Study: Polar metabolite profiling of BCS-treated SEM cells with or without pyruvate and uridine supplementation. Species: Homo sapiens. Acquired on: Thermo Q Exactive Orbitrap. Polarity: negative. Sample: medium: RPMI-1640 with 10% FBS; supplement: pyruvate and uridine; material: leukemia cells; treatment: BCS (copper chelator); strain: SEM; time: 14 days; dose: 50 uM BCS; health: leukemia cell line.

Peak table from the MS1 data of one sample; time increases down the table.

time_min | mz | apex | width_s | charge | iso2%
3.31 | 155.108 | 6.6e4 | 10 | - | -
3.34 | 204.981 | 4.5e5 | 15 | - | -
3.34 | 290.979 | 2.5e5 | 12 | - | -
3.34 | 179.055 | 2.0e5 | 25 | - | -
3.34 | 383.965 | 1.7e5 | 21 | - | -
3.34 | 672.910 | 1.4e5 | 16 | 1 | -
3.34 | 153.988 | 1.3e5 | 12 | - | -
3.34 | 149.042 | 1.3e5 | 19 | - | -
3.34 | 248.080 | 1.1e5 | 12 | - | -
3.34 | 287.997 | 1.0e5 | 6 | - | -
3.34 | 169.008 | 9.2e4 | 13 | - | -
3.34 | 100.985 | 9.1e4 | 10 | - | -
3.34 | 96.977 | 8.7e4 | 9 | - | -
3.34 | 297.243 | 7.1e4 | 9 | - | -
3.34 | 226.181 | 6.5e4 | 6 | - | -
3.34 | 236.105 | 6.3e4 | 22 | - | -
3.34 | 182.988 | 5.4e4 | 6 | - | -
3.36 | 321.965 | 1.8e5 | 15 | - | -
3.36 | 75.009 | 1.1e6 | 55 | - | -
3.36 | 322.981 | 1.9e5 | 12 | - | -
3.36 | 207.995 | 1.7e5 | 25 | - | -
3.36 | 121.983 | 1.4e5 | 16 | - | -
3.36 | 110.025 | 1.1e5 | 21 | - | -
3.36 | 200.174 | 8.3e4 | 12 | - | -
3.36 | 301.995 | 5.6e4 | 3 | - | -
3.39 | 170.009 | 3.5e5 | 13 | - | -
3.39 | 382.973 | 3.0e5 | 16 | - | -
3.39 | 392.986 | 2.6e5 | 31 | - | -
3.39 | 908.839 | 1.5e5 | 18 | - | -
3.39 | 878.866 | 1.5e5 | 13 | - | -
3.39 | 584.909 | 1.4e5 | 10 | - | -
3.39 | 117.056 | 1.3e5 | 6 | - | -
3.39 | 449.921 | 7.1e4 | 6 | - | -
3.39 | 239.129 | 6.4e4 | 3 | - | -
3.41 | 143.108 | 1.1e6 | 26 | - | -
3.41 | 89.024 | 7.7e5 | 108 | - | -
3.41 | 151.963 | 7.5e5 | 38 | - | -
3.41 | 552.934 | 5.0e5 | 12 | 1 | 13
3.41 | 135.030 | 4.2e5 | 12 | - | -
3.41 | 167.994 | 2.7e5 | 15 | - | -
3.41 | 151.993 | 2.3e5 | 12 | - | -
3.41 | 153.988 | 2.2e5 | 7 | - | -
3.41 | 94.996 | 1.5e5 | 6 | - | -
3.41 | 169.098 | 1.1e5 | 16 | - | -
3.44 | 152.971 | 1.0e6 | 43 | - | -
3.44 | 461.907 | 6.9e5 | 31 | - | -
3.44 | 122.007 | 6.9e5 | 22 | - | -
3.44 | 179.000 | 4.1e5 | 12 | - | -
3.44 | 161.009 | 3.1e5 | 15 | - | -
3.44 | 379.007 | 2.5e5 | 27 | - | -
3.44 | 404.930 | 1.8e5 | 19 | - | -
3.44 | 167.958 | 1.6e5 | 10 | - | -
3.44 | 71.014 | 1.5e5 | 10 | - | -
3.44 | 106.995 | 1.3e5 | 7 | - | -
3.44 | 140.971 | 1.1e5 | 9 | - | -
3.44 | 262.961 | 8.2e4 | 6 | - | -
3.44 | 307.961 | 7.9e4 | 7 | - | -
3.46 | 876.869 | 5.6e5 | 18 | - | -
3.46 | 95.980 | 1.7e5 | 31 | - | -
3.46 | 154.015 | 1.5e5 | 18 | - | -
3.46 | 276.981 | 9.5e4 | 4 | - | -
3.48 | 398.002 | 1.8e5 | 26 | - | -
3.49 | 209.003 | 4.1e5 | 60 | - | -
3.49 | 886.858 | 3.1e5 | 16 | - | -
3.49 | 367.971 | 3.1e5 | 18 | - | -
3.49 | 462.901 | 2.9e5 | 28 | - | -
3.49 | 427.166 | 2.8e5 | 14 | - | -
3.49 | 163.062 | 1.7e5 | 6 | - | -
3.49 | 185.082 | 1.5e5 | 9 | - | -
3.49 | 135.971 | 1.3e5 | 22 | - | -
3.49 | 131.071 | 1.0e5 | 6 | - | -
3.49 | 255.062 | 9.6e4 | 7 | - | -
3.51 | 426.985 | 5.0e5 | 7 | - | -
3.51 | 520.963 | 5.7e5 | 10 | 1 | -
3.51 | 426.976 | 4.0e5 | 15 | - | -
3.51 | 877.871 | 2.2e5 | 13 | - | -
3.51 | 178.928 | 2.0e5 | 21 | - | -
3.51 | 162.993 | 1.7e5 | 61 | - | -
3.51 | 857.885 | 1.7e5 | 6 | - | -
3.51 | 148.946 | 1.5e5 | 19 | - | -
3.51 | 288.015 | 1.2e5 | 7 | - | -
3.54 | 366.978 | 4.3e5 | 26 | - | -
3.54 | 179.000 | 3.8e5 | 7 | - | -
3.54 | 184.968 | 3.1e5 | 16 | - | -
3.54 | 155.988 | 1.7e5 | 12 | - | -
3.54 | 169.087 | 1.3e5 | 6 | - | -
3.54 | 158.127 | 1.2e5 | 7 | - | -
3.54 | 370.035 | 8.5e4 | 13 | - | -
3.56 | 426.890 | 6.2e5 | 9 | - | -
3.56 | 293.967 | 1.2e6 | 41 | - | -
3.56 | 856.885 | 4.8e5 | 16 | - | -
3.56 | 153.988 | 4.5e5 | 10 | - | -
3.56 | 133.994 | 3.3e5 | 33 | - | -
3.56 | 144.959 | 2.6e5 | 19 | - | -
3.56 | 85.029 | 2.2e5 | 27 | - | -
3.56 | 414.919 | 1.7e5 | 24 | - | -
3.56 | 185.026 | 1.7e5 | 12 | - | -
3.56 | 153.038 | 1.6e5 | 13 | - | -
3.56 | 135.002 | 1.5e5 | 6 | - | -
3.56 | 92.022 | 1.5e5 | 7 | - | -
3.56 | 127.967 | 1.3e5 | 9 | - | -
3.56 | 269.212 | 9.1e4 | 7 | - | -
3.59 | 184.952 | 4.3e5 | 15 | - | -
3.59 | 152.982 | 4.3e5 | 15 | - | -
3.59 | 216.933 | 4.1e5 | 31 | - | -
3.59 | 113.960 | 2.7e5 | 13 | - | -
3.59 | 371.066 | 2.6e5 | 76 | - | -
3.59 | 94.996 | 2.6e5 | 13 | - | -
3.59 | 106.995 | 2.5e5 | 6 | - | -
3.59 | 108.975 | 2.2e5 | 9 | - | -
3.59 | 130.017 | 1.4e5 | 7 | - | -
3.61 | 294.960 | 1.3e6 | 38 | - | -
3.61 | 340.953 | 6.6e5 | 19 | - | -
3.61 | 274.984 | 6.1e5 | 24 | - | -
3.61 | 155.992 | 5.6e5 | 10 | - | -
3.61 | 426.704 | 4.2e5 | 4 | - | -
3.61 | 150.986 | 2.7e5 | 24 | - | -
3.61 | 126.990 | 2.3e5 | 6 | - | -
3.61 | 80.980 | 1.7e5 | 6 | - | -
3.61 | 99.056 | 1.7e5 | 6 | - | -
3.61 | 96.999 | 1.5e5 | 6 | - | -
3.63 | 426.967 | 1.2e6 | 28 | - | -
3.63 | 430.930 | 1.1e6 | 38 | - | -
3.63 | 339.961 | 8.0e5 | 32 | - | -
3.63 | 426.898 | 4.7e5 | 19 | - | -
3.63 | 184.970 | 4.5e5 | 16 | - | -
3.63 | 106.736 | 3.8e5 | 21 | - | -
3.63 | 179.991 | 3.3e5 | 6 | - | -
3.63 | 123.056 | 2.1e5 | 6 | - | -
3.63 | 184.894 | 1.9e5 | 15 | - | -
3.63 | 269.049 | 1.3e5 | 4 | - | -
3.66 | 426.907 | 1.3e6 | 22 | - | -
3.66 | 426.913 | 1.1e6 | 21 | - | -
3.66 | 844.897 | 5.6e5 | 10 | - | -
3.66 | 153.988 | 5.6e5 | 9 | - | -
3.66 | 260.923 | 4.8e5 | 27 | - | -
3.66 | 186.965 | 2.7e5 | 18 | - | -
3.68 | 426.998 | 7.9e5 | 13 | - | -
3.68 | 384.943 | 3.6e5 | 13 | - | -
3.68 | 108.994 | 2.4e5 | 10 | - | -
3.70 | 427.171 | 4.1e5 | 7 | - | -
3.70 | 431.933 | 2.0e5 | 17 | - | -
3.70 | 257.937 | 1.6e5 | 6 | - | -
3.71 | 230.946 | 1.1e6 | 32 | - | -
3.71 | 101.024 | 9.5e5 | 10 | - | -
3.71 | 153.007 | 8.2e5 | 26 | - | -
3.71 | 106.996 | 7.2e5 | 6 | - | -
3.71 | 394.764 | 6.9e5 | 6 | - | -
3.71 | 220.018 | 5.3e5 | 11 | - | -
3.71 | 257.874 | 5.0e5 | 6 | - | -
3.71 | 141.955 | 3.5e5 | 15 | - | -
3.71 | 335.947 | 1.8e5 | 17 | - | -
3.73 | 139.963 | 4.7e5 | 19 | - | -
3.73 | 87.996 | 3.7e5 | 6 | - | -
3.73 | 231.954 | 3.1e5 | 9 | - | -
3.73 | 293.953 | 2.6e5 | 4 | - | -
3.75 | 394.752 | 1.1e6 | 4 | - | -
3.76 | 257.869 | 1.0e6 | 3 | - | -
3.76 | 99.009 | 6.1e5 | 10 | - | -
3.76 | 154.993 | 4.0e5 | 15 | - | -
3.78 | 226.008 | 4.9e5 | 5 | - | -
3.78 | 307.128 | 2.5e5 | 7 | - | -
3.78 | 200.956 | 5.7e5 | 25 | - | -
3.78 | 295.964 | 2.7e5 | 13 | - | -
3.81 | 257.874 | 1.2e6 | 4 | - | -
3.81 | 167.988 | 5.5e5 | 12 | - | -
3.81 | 155.989 | 3.7e5 | 7 | - | -
3.83 | 114.968 | 1.1e6 | 23 | - | -
3.83 | 139.023 | 6.1e5 | 6 | - | -
3.83 | 416.946 | 5.6e5 | 20 | - | -
3.83 | 383.951 | 4.2e5 | 10 | - | -
3.83 | 325.185 | 3.3e5 | 6 | - | -
3.85 | 201.002 | 6.9e5 | 6 | - | -
3.88 | 197.480 | 8.6e5 | 7 | - | -
3.88 | 164.018 | 7.2e5 | 10 | - | -
3.90 | 258.026 | 5.6e5 | 9 | - | -
3.93 | 229.954 | 8.6e5 | 12 | - | -
3.95 | 87.996 | 1.3e6 | 7 | - | -
3.95 | 261.958 | 9.4e5 | 35 | - | -
3.95 | 246.985 | 5.6e5 | 8 | - | -
3.97 | 306.949 | 8.2e5 | 15 | - | -
3.98 | 185.960 | 1.2e6 | 40 | - | -
3.98 | 136.994 | 9.4e5 | 7 | - | -
3.98 | 306.843 | 5.5e5 | 3 | - | -
4.00 | 151.994 | 5.4e5 | 7 | - | -
4.05 | 114.968 | 1.2e6 | 9 | - | -
4.05 | 150.990 | 1.1e6 | 10 | - | -
4.05 | 207.982 | 1.0e6 | 7 | - | -
4.05 | 88.106 | 8.4e5 | 15 | - | -
4.05 | 171.996 | 7.0e5 | 10 | - | -
4.05 | 273.965 | 5.2e5 | 4 | - | -
4.05 | 307.126 | 4.3e5 | 4 | - | -
4.07 | 154.993 | 1.2e6 | 10 | - | -
4.07 | 139.023 | 1.2e6 | 10 | - | -
4.07 | 260.969 | 1.0e6 | 12 | - | -
4.07 | 138.942 | 7.4e5 | 12 | - | -
4.10 | 168.045 | 8.9e5 | 6 | - | -
4.10 | 278.983 | 7.7e5 | 16 | - | -
4.12 | 184.023 | 1.2e6 | 10 | - | -
4.12 | 180.988 | 9.6e5 | 10 | - | -
